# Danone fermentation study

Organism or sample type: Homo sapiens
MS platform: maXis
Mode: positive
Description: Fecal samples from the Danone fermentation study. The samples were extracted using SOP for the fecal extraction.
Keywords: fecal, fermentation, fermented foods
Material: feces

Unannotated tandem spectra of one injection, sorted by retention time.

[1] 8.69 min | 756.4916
strong (>30%): 337.105 756.494
medium (5-30%): 87.043 338.104 733.499 754.030 754.531
weak (<5%): 226.955 591.374 754.492

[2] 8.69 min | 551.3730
strong (>30%): 551.373
medium (5-30%): 337.103 548.388
weak (<5%): 90.971 216.920 413.260 415.782 531.680 541.786 542.372

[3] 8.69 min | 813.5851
strong (>30%): 117.090 175.133 226.951 813.590
medium (5-30%): 184.888 273.188 389.252 447.291 505.339 563.360

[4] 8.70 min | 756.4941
strong (>30%): 337.103 756.495
medium (5-30%): 87.044 338.109 754.020 754.521
weak (<5%): 226.952 733.494 734.004 734.494

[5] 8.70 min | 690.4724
strong (>30%): 690.470
weak (<5%): 101.098 158.962 216.923 226.958 273.185 420.891 686.802 687.980 688.475

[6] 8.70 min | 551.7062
strong (>30%): 551.708
medium (5-30%): 157.105 198.121 206.141 215.140 226.948 434.300 505.358
weak (<5%): 540.367 549.347

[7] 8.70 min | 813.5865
strong (>30%): 447.297 505.328 813.582
medium (5-30%): 99.080 175.132 331.215 372.244 561.367 563.385 795.543

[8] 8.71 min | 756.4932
strong (>30%): 756.495
medium (5-30%): 87.044 337.105 733.484 733.995 754.015 754.511
weak (<5%): 226.950 704.470 734.485

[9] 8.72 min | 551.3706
strong (>30%): 551.372
weak (<5%): 99.081 139.070 186.139 255.150 273.171 302.201 326.887 548.398 549.340

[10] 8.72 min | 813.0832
strong (>30%): 813.079
medium (5-30%): 117.090 175.128 200.952 302.201 447.291 563.379 621.417 737.506 795.542

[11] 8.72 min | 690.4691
strong (>30%): 690.471
medium (5-30%): 226.947
weak (<5%): 157.122 184.889 206.142 216.918 584.900 686.792 687.142 688.499

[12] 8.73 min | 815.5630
strong (>30%): 815.563
medium (5-30%): 813.587
weak (<5%): 117.090 215.142 389.253 447.298 505.332 563.382 621.420 813.084

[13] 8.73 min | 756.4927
strong (>30%): 337.104 756.495
medium (5-30%): 338.109 733.491 733.992 754.016 754.516
weak (<5%): 87.044 203.130 734.495

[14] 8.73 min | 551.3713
strong (>30%): 551.372
weak (<5%): 81.031 87.042 117.092 186.121 247.829 302.208 389.252 467.213 545.441

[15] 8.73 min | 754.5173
strong (>30%): 337.104 754.517
medium (5-30%): 87.045 203.128 226.953 338.107 733.494 733.987 734.488 751.525

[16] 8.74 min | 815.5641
strong (>30%): 815.564
weak (<5%): 117.090 273.185 331.229 389.251 447.296 621.418 737.503 813.086 813.588

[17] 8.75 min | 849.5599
strong (>30%): 815.563 816.066 816.565
medium (5-30%): 815.066 817.069
weak (<5%): 226.952 814.558 815.469 815.949 817.562

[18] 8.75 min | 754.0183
strong (>30%): 337.105 754.020
medium (5-30%): 87.043 226.950 255.162 338.110 704.965 733.493 733.987 751.526

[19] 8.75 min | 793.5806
strong (>30%): 108.086 117.090 756.494 757.003
medium (5-30%): 87.045 175.132 226.952 233.177 320.867 757.496

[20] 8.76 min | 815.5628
strong (>30%): 815.563
weak (<5%): 117.091 273.184 389.250 447.288 505.339 563.377 621.415 813.088 813.588

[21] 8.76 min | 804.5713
strong (>30%): 117.090 186.122 215.148 273.188 389.253 447.298 505.332 563.376 621.421 801.042

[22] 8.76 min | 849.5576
strong (>30%): 815.562 816.065 816.568
medium (5-30%): 814.553 815.051 817.062 817.563
weak (<5%): 815.946

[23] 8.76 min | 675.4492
strong (>30%): 675.454
medium (5-30%): 337.104 365.130 652.934 673.470
weak (<5%): 200.950 216.924 631.416 672.967 673.382

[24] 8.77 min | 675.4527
strong (>30%): 675.450
medium (5-30%): 337.104 365.136 672.975 673.477
weak (<5%): 206.136 370.252 632.398 652.445 673.541

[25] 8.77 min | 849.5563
strong (>30%): 815.564 816.063 816.568
medium (5-30%): 226.949 814.553 815.045 815.079 815.966 817.074 817.564

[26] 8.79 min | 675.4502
strong (>30%): 675.452
medium (5-30%): 337.104 365.138 672.966 673.469
weak (<5%): 99.077 206.140 226.952 333.196 404.913

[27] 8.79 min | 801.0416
strong (>30%): 244.166 801.043
medium (5-30%): 117.092 186.125 215.147 273.187 302.209 389.250 505.335 563.377

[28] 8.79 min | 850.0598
strong (>30%): 815.563 816.064 816.568
medium (5-30%): 814.558 815.058 817.075
weak (<5%): 815.861 816.942 817.580 846.590

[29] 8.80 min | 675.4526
strong (>30%): 675.450
medium (5-30%): 337.104 365.133 652.439 673.482
weak (<5%): 81.070 157.120 264.176 640.408 672.964

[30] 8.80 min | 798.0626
strong (>30%): 117.091 184.888 226.950 320.860 777.532 778.042 778.523 794.043 794.537 798.058

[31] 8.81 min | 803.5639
strong (>30%): 800.540 801.043 801.545
medium (5-30%): 117.091 215.149 226.949 273.187 302.206 777.538 802.043

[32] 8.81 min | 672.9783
strong (>30%): 669.440 669.933 670.443 670.961
medium (5-30%): 184.889 252.880 472.895 640.411 641.991 671.462

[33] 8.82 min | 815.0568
strong (>30%): 815.056
medium (5-30%): 337.106 447.290 621.415 813.090
weak (<5%): 505.334 563.374 737.508 812.567 813.013

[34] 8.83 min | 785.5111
strong (>30%): 785.514
medium (5-30%): 226.952 365.135 762.509 763.003 783.039 783.543
weak (<5%): 651.670 756.490 763.517

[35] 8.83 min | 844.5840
strong (>30%): 844.582
medium (5-30%): 365.134 815.560 816.068 841.235 841.565 842.106
weak (<5%): 815.062 816.566 841.903

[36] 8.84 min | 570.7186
strong (>30%): 570.721
medium (5-30%): 131.046 200.950 226.946 264.198 362.933 542.622 551.376 567.398 568.890

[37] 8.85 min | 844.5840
strong (>30%): 844.584
medium (5-30%): 842.606
weak (<5%): 117.090 226.951 815.562 816.061 841.217 841.583 841.895 842.100

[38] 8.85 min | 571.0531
strong (>30%): 571.047
medium (5-30%): 158.969 261.108 336.930 336.988 438.297 568.378
weak (<5%): 107.967 215.131 298.964

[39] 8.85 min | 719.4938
strong (>30%): 719.495
medium (5-30%): 226.954 716.805 717.021 717.460 717.505
weak (<5%): 320.869 447.902 698.558 712.074

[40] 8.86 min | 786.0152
strong (>30%): 786.016
medium (5-30%): 762.511 763.009 783.039 783.541
weak (<5%): 87.044 200.121 226.951 763.521 784.041

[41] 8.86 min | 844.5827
strong (>30%): 844.584
weak (<5%): 226.951 447.293 737.499 816.060 840.891 841.226 841.568 842.101 842.586

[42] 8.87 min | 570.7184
strong (>30%): 570.723
medium (5-30%): 226.947
weak (<5%): 186.124 197.112 227.956 248.166 313.191 487.443 511.575 568.558

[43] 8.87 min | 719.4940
strong (>30%): 719.493
weak (<5%): 81.032 158.963 184.888 216.921 226.952 242.846 311.010 717.477 717.543

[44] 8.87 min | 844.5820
strong (>30%): 844.582
medium (5-30%): 842.603
weak (<5%): 117.088 226.951 563.374 840.892 841.240 841.578 841.894 842.102

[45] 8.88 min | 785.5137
strong (>30%): 785.515
medium (5-30%): 762.507 763.013 783.041 783.536
weak (<5%): 87.044 226.953 763.506 764.020 764.173

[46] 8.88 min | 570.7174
strong (>30%): 570.719
weak (<5%): 81.029 184.890 186.128 273.183 380.749 533.830 552.497 553.588 568.372

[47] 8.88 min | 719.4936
strong (>30%): 719.495
medium (5-30%): 717.013 717.516
weak (<5%): 81.032 157.121 158.963 184.888 226.949 698.984 716.500

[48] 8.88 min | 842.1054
strong (>30%): 226.951 842.103
medium (5-30%): 117.089 175.133 313.196 362.920 389.261 505.333 563.377 621.417

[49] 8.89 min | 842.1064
strong (>30%): 842.104
medium (5-30%): 158.964 175.134 226.951 273.182 389.253 447.296 505.333 679.477 737.507

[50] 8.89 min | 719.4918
strong (>30%): 719.493
weak (<5%): 128.951 157.124 161.017 184.889 226.951 293.207 430.910 717.024 717.514

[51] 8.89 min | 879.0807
strong (>30%): 844.583 845.085 845.578
medium (5-30%): 226.952 843.580 844.069 844.505 846.080
weak (<5%): 844.221 844.436

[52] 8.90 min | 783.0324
strong (>30%): 87.044 762.510 763.019 763.522 783.037
medium (5-30%): 226.945 763.834 764.522 779.513 780.497

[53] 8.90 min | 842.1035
strong (>30%): 842.108
medium (5-30%): 117.089 175.132 244.164 273.188 389.255 505.333 621.414 679.457 737.496

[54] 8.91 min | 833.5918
strong (>30%): 99.080 117.090 186.124 226.950 244.168 273.187 302.206 447.297 563.378 830.064

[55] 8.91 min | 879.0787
strong (>30%): 844.585 845.082 845.588
medium (5-30%): 226.948 843.577 844.075 846.088 846.591
weak (<5%): 90.979 158.964

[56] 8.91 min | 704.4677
strong (>30%): 704.469
medium (5-30%): 157.121 158.963 226.949 235.162 362.927 430.915 498.893 701.979 702.491

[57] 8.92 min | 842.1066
strong (>30%): 842.108
medium (5-30%): 117.090 273.183 447.290 505.335 563.379 621.425 679.461 737.503 834.110

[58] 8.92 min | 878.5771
strong (>30%): 844.584 845.084 845.586
medium (5-30%): 843.576 844.078 846.087
weak (<5%): 158.967 226.950 844.769

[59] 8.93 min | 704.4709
strong (>30%): 704.473
medium (5-30%): 157.121 226.951 362.933 681.476 702.498
weak (<5%): 429.274 430.928 566.895 682.468

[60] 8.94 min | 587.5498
strong (>30%): 587.551
weak (<5%): 158.962 166.123 216.925 226.949 284.909 352.893 476.985 585.400 585.486

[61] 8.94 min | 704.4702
strong (>30%): 704.471
medium (5-30%): 157.122 226.951 365.137 430.912 701.986 702.490
weak (<5%): 177.120 681.485 683.444

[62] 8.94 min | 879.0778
strong (>30%): 844.584 845.084 845.588
medium (5-30%): 843.586 844.078 846.093
weak (<5%): 844.494 846.592

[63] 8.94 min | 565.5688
strong (>30%): 226.948 282.279 310.312 565.569
medium (5-30%): 117.092 158.962 215.146 283.281 299.304 362.923

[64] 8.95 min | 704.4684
strong (>30%): 704.470
medium (5-30%): 115.074 158.963 226.953 365.135 430.914 681.473 681.964 701.994 702.491

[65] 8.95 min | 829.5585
strong (>30%): 829.558
medium (5-30%): 226.949 244.164 273.185 447.295 505.333 621.410 679.470 737.503 806.551

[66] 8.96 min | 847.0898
strong (>30%): 844.583 845.084 845.587
medium (5-30%): 843.573 844.076

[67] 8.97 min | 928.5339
strong (>30%): 587.546 844.582 845.081 845.588
medium (5-30%): 216.922 226.951 320.865 843.568 844.068 846.091

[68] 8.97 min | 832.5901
strong (>30%): 829.559 830.061 830.561
medium (5-30%): 117.090 215.146 244.166 273.188 389.252 679.458 831.063

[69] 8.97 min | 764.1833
strong (>30%): 764.188
medium (5-30%): 90.975 216.924 226.949 284.814 352.793 496.864 525.355 727.969 762.527

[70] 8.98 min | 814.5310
strong (>30%): 814.538
medium (5-30%): 87.043 203.129 226.952 791.535 812.053 812.560
weak (<5%): 158.965 785.513 792.027

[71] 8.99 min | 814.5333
strong (>30%): 814.538
medium (5-30%): 87.042 226.951 812.060 812.561
weak (<5%): 337.101 791.526 792.029 792.543 811.992

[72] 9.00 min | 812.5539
strong (>30%): 87.043 733.491 762.521 791.532 792.029 812.563
medium (5-30%): 226.950 763.014 792.540 808.553

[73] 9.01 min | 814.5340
strong (>30%): 814.534
medium (5-30%): 791.532 812.056 812.558
weak (<5%): 87.045 763.024 769.030 792.027 792.537 793.033

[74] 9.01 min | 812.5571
strong (>30%): 87.044 791.538 792.038 792.538 812.564
medium (5-30%): 226.950 258.166 762.506 768.544 793.034

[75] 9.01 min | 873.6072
strong (>30%): 844.582 845.083 873.599
medium (5-30%): 158.963 226.951 843.577 845.579 846.074 871.114 871.601

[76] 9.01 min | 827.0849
strong (>30%): 226.949 806.558 807.058 823.555 827.084
medium (5-30%): 184.891 777.535 794.543 807.557 808.049

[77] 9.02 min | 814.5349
strong (>30%): 814.536
medium (5-30%): 791.534 812.058 812.555
weak (<5%): 87.043 200.120 226.955 740.005 792.034 792.529

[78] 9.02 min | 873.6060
strong (>30%): 873.604
medium (5-30%): 226.950 843.577 844.586 845.084 871.131
weak (<5%): 117.091 362.936 845.596 871.642

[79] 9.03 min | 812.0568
strong (>30%): 87.043 791.533 792.039 812.064
medium (5-30%): 200.121 763.511 768.532 792.525 808.552 810.547

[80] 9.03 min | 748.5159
strong (>30%): 748.514
medium (5-30%): 87.042 226.946 293.199 744.840 745.174 745.566 745.846 746.055 746.542

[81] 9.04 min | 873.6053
strong (>30%): 873.602
medium (5-30%): 844.589 845.082 871.127 871.618
weak (<5%): 158.960 226.950 362.923 498.911 870.123

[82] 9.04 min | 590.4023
strong (>30%): 587.548 588.551 590.401
weak (<5%): 588.888

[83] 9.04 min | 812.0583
strong (>30%): 87.044 791.532 792.037 792.536 812.060
medium (5-30%): 226.952 763.012 781.515 793.040 808.529

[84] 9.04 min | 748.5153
strong (>30%): 748.516
medium (5-30%): 226.953 744.845 745.178 745.513
weak (<5%): 320.853 701.484 744.775 745.833 746.049

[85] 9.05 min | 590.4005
strong (>30%): 587.549 588.552 590.401
weak (<5%): 226.951 588.387

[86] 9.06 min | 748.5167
strong (>30%): 748.516
medium (5-30%): 226.953 727.496 744.841 745.192 745.513 746.028 746.061 746.558
weak (<5%): 745.866

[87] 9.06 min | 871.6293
strong (>30%): 158.959 226.949 430.912 737.506 871.631
medium (5-30%): 175.133 200.952 505.335 566.888 621.407

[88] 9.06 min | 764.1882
strong (>30%): 764.189
medium (5-30%): 87.045 90.977 101.069 226.951 352.790 389.256 727.974 744.175 762.522

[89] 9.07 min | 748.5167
strong (>30%): 748.515
medium (5-30%): 745.183 745.515 746.036
weak (<5%): 166.135 200.951 252.877 727.504 744.839 746.544

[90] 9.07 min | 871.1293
strong (>30%): 117.090 226.951 302.210 389.250 447.292 621.424 795.547 871.127
medium (5-30%): 175.132 506.337

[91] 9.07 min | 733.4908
strong (>30%): 733.489
medium (5-30%): 158.964 184.892 226.952 362.930 430.913 698.964 710.984 731.027 731.513

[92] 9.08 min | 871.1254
strong (>30%): 226.950 447.293 563.380 871.129
medium (5-30%): 233.173 505.334 621.408 737.503 795.536 868.596

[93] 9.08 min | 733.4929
strong (>30%): 733.490
medium (5-30%): 158.964 226.953 362.923 430.917 698.947 710.991 731.019 731.514
weak (<5%): 730.501

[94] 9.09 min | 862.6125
strong (>30%): 158.962 215.144 226.951 273.187 505.326 563.379 737.497 858.581 859.082 859.599

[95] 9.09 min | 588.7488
strong (>30%): 184.889 215.143 247.825 267.186 273.182 286.859 380.243 389.246 429.277 445.270

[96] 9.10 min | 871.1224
strong (>30%): 871.126
medium (5-30%): 157.107 226.948 389.251 447.296 563.376 621.419 679.460 737.502 795.541

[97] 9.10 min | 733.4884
strong (>30%): 733.491
medium (5-30%): 158.963 226.951 430.914 710.488 710.998 731.017
weak (<5%): 90.977 362.916 731.508

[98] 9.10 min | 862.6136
strong (>30%): 101.097 117.091 226.949 244.165 302.205 563.377 858.573 859.085 859.582 860.082

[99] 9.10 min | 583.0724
strong (>30%): 81.028 215.145 226.952 247.833 301.197 438.283 447.300 467.328 580.047 581.278

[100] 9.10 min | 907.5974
strong (>30%): 873.604 874.102 874.607
medium (5-30%): 226.951 872.607 873.103 874.006 875.111 875.602 907.589
